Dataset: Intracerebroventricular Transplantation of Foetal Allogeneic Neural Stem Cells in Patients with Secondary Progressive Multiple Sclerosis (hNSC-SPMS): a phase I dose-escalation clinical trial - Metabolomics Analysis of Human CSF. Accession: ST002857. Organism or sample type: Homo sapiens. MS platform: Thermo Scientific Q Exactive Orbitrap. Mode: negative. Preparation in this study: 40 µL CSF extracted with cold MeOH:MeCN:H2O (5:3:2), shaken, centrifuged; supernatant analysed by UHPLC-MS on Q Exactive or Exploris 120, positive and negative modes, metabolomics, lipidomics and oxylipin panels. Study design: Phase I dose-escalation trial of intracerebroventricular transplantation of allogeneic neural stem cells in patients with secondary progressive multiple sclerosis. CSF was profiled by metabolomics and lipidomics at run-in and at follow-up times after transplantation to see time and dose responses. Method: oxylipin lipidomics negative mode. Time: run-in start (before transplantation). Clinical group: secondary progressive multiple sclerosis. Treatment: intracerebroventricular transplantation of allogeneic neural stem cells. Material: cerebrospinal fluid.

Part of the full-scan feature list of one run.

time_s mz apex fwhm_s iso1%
50 100.9979 4.1e4 3 -
50 212.8862 3.7e4 3 -
50 185.8937 3.1e4 1 -
50 433.7727 3.0e4 4 -
50 171.8304 2.7e4 1 -
50 243.7904 2.4e4 3 -
50 136.9165 2.3e4 2 -
50 241.0631 2.0e4 2 -
50 163.8459 1.3e5 5 -
50 161.8489 1.2e5 5 -
50 181.8382 9.0e4 5 -
50 159.8777 7.4e4 5 -
51 123.8767 5.5e4 7 -
51 161.8748 5.1e4 4 -
51 296.8905 4.7e4 3 -
51 126.8798 4.3e4 3 -
51 198.8890 3.0e4 2 -
51 623.9552 2.8e4 2 -
51 621.9584 2.8e4 2 -
51 157.8620 7.9e4 7 -
51 238.9316 5.0e4 2 -
51 228.9027 5.0e4 4 -
51 585.9815 3.5e4 3 -
51 223.9177 3.5e4 4 -
51 306.9193 3.4e4 2 -
51 104.9526 3.4e4 3 -
51 230.8998 3.4e4 2 -
51 128.8769 3.2e4 2 -
51 357.9244 3.1e4 2 -
51 298.8875 3.1e4 2 -
51 144.8719 2.9e4 2 -
51 164.9264 2.9e4 2 -
51 325.8878 2.9e4 2 -
51 298.0464 2.7e4 2 -
51 465.1106 2.2e4 2 -
51 199.8731 5.1e4 2 -
51 215.8682 4.8e4 2 -
51 187.8731 3.5e4 2 -
51 248.9605 3.4e4 2 -
51 170.9434 3.3e4 2 -
51 221.8343 2.7e4 2 -
52 132.9663 1.3e5 2 -
52 159.8592 5.4e4 3 -
52 341.9296 4.2e4 2 -
52 187.0217 1.5e5 3 -
52 217.9517 3.9e4 2 -
53 213.8890 3.3e5 3 -
53 173.0086 3.2e5 3 -
53 151.0253 2.9e5 2 -
53 215.8863 2.4e5 5 -
53 119.0338 2.3e5 4 -
53 243.0623 2.2e5 2 -
53 240.0492 2.1e5 1 -
53 180.0660 1.9e5 2 -
53 279.0394 1.6e5 1 -
53 267.0738 1.6e5 2 -
53 103.9190 1.5e5 62 -
53 133.0495 1.5e5 2 -
53 457.9409 1.5e5 4 -
53 479.9227 1.1e5 4 -
53 435.9587 9.3e4 3 -
53 187.9774 9.1e4 1 -
53 289.9736 9.1e4 2 -
53 303.0338 8.4e4 2 -
53 405.0289 7.6e4 3 -
53 432.1265 6.4e4 3 -
53 311.9557 5.5e4 3 -
53 427.0108 5.5e4 3 -
53 180.9168 5.3e4 4 -
53 247.0438 4.8e4 3 -
53 353.9502 4.3e4 3 -
53 332.9605 3.9e4 3 -
53 245.9833 2.9e5 1 -
53 409.0107 2.8e5 1 -
53 185.9934 2.4e5 2 -
53 242.0672 2.4e5 2 -
53 132.8668 2.3e5 4 -
53 101.0232 2.2e5 2 -
53 413.9041 2.2e5 4 -
53 130.0499 2.0e5 2 -
53 347.9789 1.9e5 2 -
53 178.9198 1.8e5 4 -
53 205.0350 1.8e5 1 -
53 260.0778 1.8e5 2 -
53 243.9681 1.6e5 1 -
53 432.9850 1.6e5 2 -
53 123.9010 1.5e5 3 -
53 222.0302 1.5e5 2 -
53 551.1486 1.5e5 2 45
53 213.0015 1.4e5 7 -
53 160.0608 1.4e5 1 -
53 276.0856 1.3e5 2 -
53 134.8642 1.3e5 4 -
53 229.9019 1.3e5 3 -
53 466.9694 1.3e5 2 -
53 282.0599 1.3e5 2 -
53 230.0129 1.3e5 2 -
53 218.1033 1.2e5 2 -
53 261.0415 1.2e5 2 -
53 137.0347 1.1e5 9 -
53 325.0158 1.1e5 2 -
53 124.8901 1.1e5 14 -
53 257.0767 1.1e5 3 -
53 202.0724 1.1e5 5 -
53 171.9462 1.0e5 4 -
53 203.0139 1.0e5 2 -
53 292.9429 1.0e5 3 -
53 187.9905 9.3e4 2 -
53 169.0474 9.2e4 1 -
53 208.9830 9.0e4 3 -
53 258.9969 9.0e4 2 -
53 440.0597 8.8e4 2 -
53 383.0244 8.6e4 2 -
53 258.9585 8.5e4 3 -
53 327.0678 7.8e4 2 -
53 241.0121 7.7e4 3 -
53 207.9228 7.5e4 15 -
53 155.9507 7.5e4 3 -
53 113.0344 7.4e4 61 -
53 490.9438 7.4e4 2 -
53 173.9619 7.2e4 2 -
53 269.0882 7.2e4 2 -
53 117.0180 7.1e4 4 -
53 136.8622 7.0e4 3 -
53 257.9002 6.7e4 4 -
53 104.9268 6.7e4 39 -
53 142.0500 6.4e4 7 -
53 537.8818 6.4e4 3 -
53 316.9559 6.3e4 3 -
53 259.9992 6.2e4 2 -
53 467.9585 6.1e4 2 -
53 144.0657 5.9e4 3 -
53 301.9734 5.9e4 2 -
53 155.0454 5.7e4 8 -
53 286.9346 5.7e4 4 -
53 294.9399 5.6e4 2 -
53 145.0133 5.4e4 2 -
53 188.0457 5.4e4 5 -
53 371.0107 5.4e4 1 -
53 116.0342 5.3e4 7 -
53 269.9422 5.3e4 2 -
53 110.0235 5.3e4 61 -
53 405.0072 5.3e4 1 -
53 142.9977 5.0e4 2 -
53 381.0399 5.0e4 1 -
53 473.8596 4.7e4 3 -
53 448.9933 4.7e4 2 -
53 166.9485 4.6e4 4 -
53 303.9890 4.5e4 2 -
53 237.0076 4.5e4 4 -
53 252.9799 4.4e4 1 -
53 143.9506 4.3e4 13 -
53 361.8460 3.7e4 9 -
53 369.9609 2.7e5 3 -
53 227.9048 2.1e5 3 -
53 248.9785 1.7e5 5 -
53 427.9197 1.1e5 3 -
53 232.0591 1.0e5 2 -
53 177.0221 8.5e4 2 -
53 273.0128 8.5e4 2 -
53 204.9412 7.9e4 4 -
53 326.9842 7.4e4 3 -
53 322.8563 7.2e4 4 -
53 415.9008 7.0e4 3 -
53 471.8627 7.0e4 4 -
53 257.9839 7.0e4 1 -
53 320.8593 6.8e4 3 -
53 510.8521 6.7e4 16 -
53 423.9330 6.5e4 13 -
53 340.9997 6.3e4 3 -
53 565.1646 5.8e4 2 -
53 250.9756 5.6e4 5 -
53 330.8884 5.6e4 4 -
53 330.9717 5.6e4 1 -
53 206.9383 5.5e4 3 -
53 318.9527 5.3e4 2 -
53 264.8976 4.5e4 4 -
53 183.9152 4.3e4 3 -
53 384.9424 4.3e4 2 -
53 332.8851 3.9e4 5 -
53 382.9746 3.7e4 2 -
53 324.8536 3.5e4 4 -
54 192.9356 7.1e4 4 -
54 359.8489 6.2e4 10 -
54 198.9244 5.1e4 6 -
54 262.9006 4.5e4 3 -
54 213.0378 3.9e4 3 -
54 148.9667 3.7e4 6 -
54 351.0294 3.7e4 2 -
54 144.9665 3.5e4 13 -
54 196.0724 3.2e4 5 -
54 163.0508 3.1e4 5 -
54 337.0134 3.0e4 3 -
54 107.0238 1.3e5 62 -
54 181.9181 1.2e5 8 -
54 139.0503 1.1e5 31 -
54 154.9274 1.0e5 19 -
54 108.0191 7.1e4 64 -
54 195.9339 6.5e4 3 -
54 217.8835 6.2e4 13 -
54 243.0846 5.3e4 5 -
54 180.9203 5.1e4 8 -
54 272.9295 4.6e4 7 -
54 172.0510 4.3e4 8 -
54 190.0618 3.9e4 19 -
54 162.8416 1.7e5 5 -
54 164.8387 1.4e5 5 -
54 152.0457 9.5e4 8 -
54 241.0691 6.5e4 3 -
54 141.0296 4.5e4 6 -
54 126.0298 4.4e4 33 -
54 207.0885 4.4e4 31 -
54 278.8301 3.9e4 4 -
54 120.8984 3.9e4 5 -
55 190.9199 1.5e5 14 -
55 172.9981 1.5e5 3 -
55 151.0504 1.3e5 68 -
55 227.0536 1.3e5 3 -
55 164.0459 9.9e4 8 -
55 166.8351 5.9e4 5 -
55 174.9951 5.2e4 2 -
55 292.9871 5.0e4 15 -
55 150.0300 5.0e4 6 -
55 192.9169 4.9e4 14 -
55 214.0732 4.6e4 6 -
55 142.0401 4.5e4 27 -
55 340.9168 4.2e4 5 -
55 144.8688 4.0e4 3 -
55 217.0728 3.8e4 5 -
55 203.0570 3.8e4 3 -
55 158.0353 3.5e4 7 -
55 140.0456 9.3e4 20 -
55 178.0616 8.6e4 8 -
55 111.0188 8.4e4 24 -
55 201.0776 6.8e4 24 -
55 183.0269 5.4e4 3 -
55 181.0715 4.3e4 15 -
55 350.9456 4.2e4 7 -
55 112.0504 4.1e4 63 -
55 220.8710 3.6e4 5 -
55 183.0670 2.8e4 5 -
55 146.9296 2.7e4 2 -
56 130.0400 3.1e5 71 -
56 160.0509 1.1e5 8 -
56 174.0666 9.2e4 65 -
56 208.9532 6.6e4 17 -
56 205.0728 5.7e4 6 -
56 215.0095 5.1e4 150 -
56 138.0299 4.9e4 8 -
56 129.8782 4.5e4 12 -
56 170.9436 3.9e4 12 -
56 130.8675 3.7e4 11 -
56 190.0730 3.7e4 6 -
56 134.0350 2.6e5 24 -
56 136.0506 2.6e5 24 -
56 121.0396 1.8e5 65 -
56 145.0512 1.6e5 8 -
56 133.0397 1.5e5 64 -
56 175.0619 1.2e5 7 -
56 157.0512 1.2e5 22 -
56 131.0352 1.2e5 23 -
56 189.0777 1.1e5 24 -
56 119.0240 1.0e5 10 -
56 187.0621 8.8e4 6 -
56 193.0726 5.4e4 8 -
56 219.0886 4.7e4 24 -
56 199.0623 4.2e4 3 -
56 228.9029 4.2e4 10 -
56 114.0185 3.5e4 72 -
56 135.0191 3.3e4 4 -
56 148.0508 3.2e5 23 9
56 122.0349 2.6e5 10 -
56 163.0618 1.9e5 10 -
56 125.0346 1.7e5 62 -
56 110.0348 1.2e5 64 -
56 162.0190 1.2e5 5 -
56 173.0461 6.1e4 7 -
56 128.8704 5.3e4 13 -
56 191.0567 4.4e4 6 -
56 228.0891 3.4e4 7 -
57 102.9556 1.5e5 19 -
57 166.0615 1.1e5 11 -
57 175.0137 1.1e5 6 -
57 146.0351 7.6e4 10 -
57 181.0502 7.6e4 4 -
57 149.0460 7.5e4 21 -
57 116.0242 7.5e4 66 -
57 104.9526 6.4e4 16 -
57 123.0189 5.3e4 10 -
57 172.0622 5.0e4 9 -
57 149.0348 4.5e4 10 -
57 176.0460 4.0e4 6 -
57 120.0192 3.9e4 23 -
57 142.9953 3.8e4 3 -
57 383.9768 3.1e4 2 -
57 162.0665 1.3e5 66 -
57 177.0775 8.6e4 64 -
57 127.8726 5.0e4 15 -
57 296.8907 3.6e4 9 -
57 177.0108 3.5e4 5 -
57 118.0399 1.0e5 32 -
57 207.8365 4.4e4 12 -
57 128.8770 2.9e4 9 -
57 230.9000 2.8e4 3 -
57 363.8811 2.7e4 11 -
57 196.0617 2.6e4 2 -
58 290.9403 6.3e4 39 -
58 161.9613 1.6e5 55 -
58 142.0653 8.6e4 4 -
58 210.0882 3.7e4 33 -
58 360.9747 3.6e4 14 -
58 131.8753 3.0e4 10 -
59 245.9470 1.5e5 53 -
59 341.9084 3.7e4 53 -
59 224.9991 3.5e4 9 -
59 363.8907 3.0e4 22 -
59 180.9168 2.9e4 4 -
59 180.0660 2.7e4 2 -
59 189.9565 8.3e4 56 -
59 375.0262 3.7e4 2 -
59 259.9467 3.0e4 10 -
59 210.9503 2.6e4 2 -
59 223.9177 2.3e4 2 -
59 126.8799 3.7e4 19 -
59 488.8701 3.1e4 9 -
59 244.8977 2.6e4 9 -
60 280.9895 1.3e5 22 -
60 212.0483 3.3e4 2 -
60 167.0195 1.6e5 4 -
60 238.9318 7.3e4 13 -
60 291.8854 6.8e4 4 -
60 145.9663 6.8e4 39 -
60 225.9155 6.2e4 34 -
60 156.9585 4.9e4 37 -
60 154.8977 4.4e4 17 -
60 213.0490 4.2e4 17 -
60 293.8831 4.0e4 3 -
60 411.9593 3.8e4 3 -
60 369.8778 3.3e4 11 -
60 403.9042 2.5e4 4 -
61 287.9418 5.4e4 38 -
61 205.8394 4.3e4 13 -
61 150.9880 3.7e4 3 -
61 148.9488 3.5e4 14 -
61 213.0254 3.4e4 3 -
61 325.8879 5.4e4 15 -
61 379.9065 4.9e4 31 -
61 306.9196 4.6e4 12 -
61 170.8702 3.4e4 12 -
61 112.9980 2.6e4 3 -
61 183.8973 4.7e4 34 -
62 316.9482 6.6e4 14 -
62 125.8991 2.5e4 6 -
62 122.0237 2.3e4 11 -
62 248.9606 1.2e5 30 -
62 180.9726 1.0e5 74 -
62 139.9071 4.2e4 33 -
62 397.8889 3.3e4 45 -
62 136.9314 3.1e4 72 -
62 226.9973 2.9e4 30 -
62 125.8983 2.3e4 33 -
62 232.9149 2.2e4 4 -
62 251.1152 2.1e4 6 -
63 136.8936 5.6e4 19 -
63 248.1407 2.7e4 7 -
63 116.0342 2.2e4 8 -
63 209.1292 2.2e4 4 -
63 155.0705 2.2e4 3 -
63 241.0393 2.0e4 2 -
63 357.9245 1.0e5 38 -
63 585.9820 3.2e4 9 -
63 335.9168 9.9e4 31 -
63 262.9457 2.6e4 12 -
64 158.0815 7.5e4 5 -
64 447.8942 3.2e4 22 -
64 312.9275 2.6e4 17 -
64 242.0555 2.1e4 4 -
64 136.9088 3.2e4 57 -
64 163.0507 2.0e4 4 -
65 267.9292 1.3e5 42 -
65 183.0667 2.5e4 17 -
65 384.9356 2.5e4 5 -
65 181.0613 2.4e4 4 -
65 256.1207 2.2e4 11 -
65 206.9513 2.9e4 3 -
65 237.0145 2.8e4 3 -
66 175.0137 2.1e5 4 -
66 185.0425 2.1e5 4 -
66 177.0108 7.6e4 4 -
66 383.9765 6.6e4 4 -
66 247.0138 4.3e4 4 -
66 188.9858 2.6e4 3 -
66 229.0691 1.4e5 5 -
66 243.0846 4.6e4 4 -
66 361.9947 4.3e4 4 -
66 137.0458 2.3e4 7 -
66 158.0352 2.2e4 6 -
66 245.9833 2.2e4 3 -
66 200.9487 5.4e4 39 -
66 209.9497 3.1e4 2 -
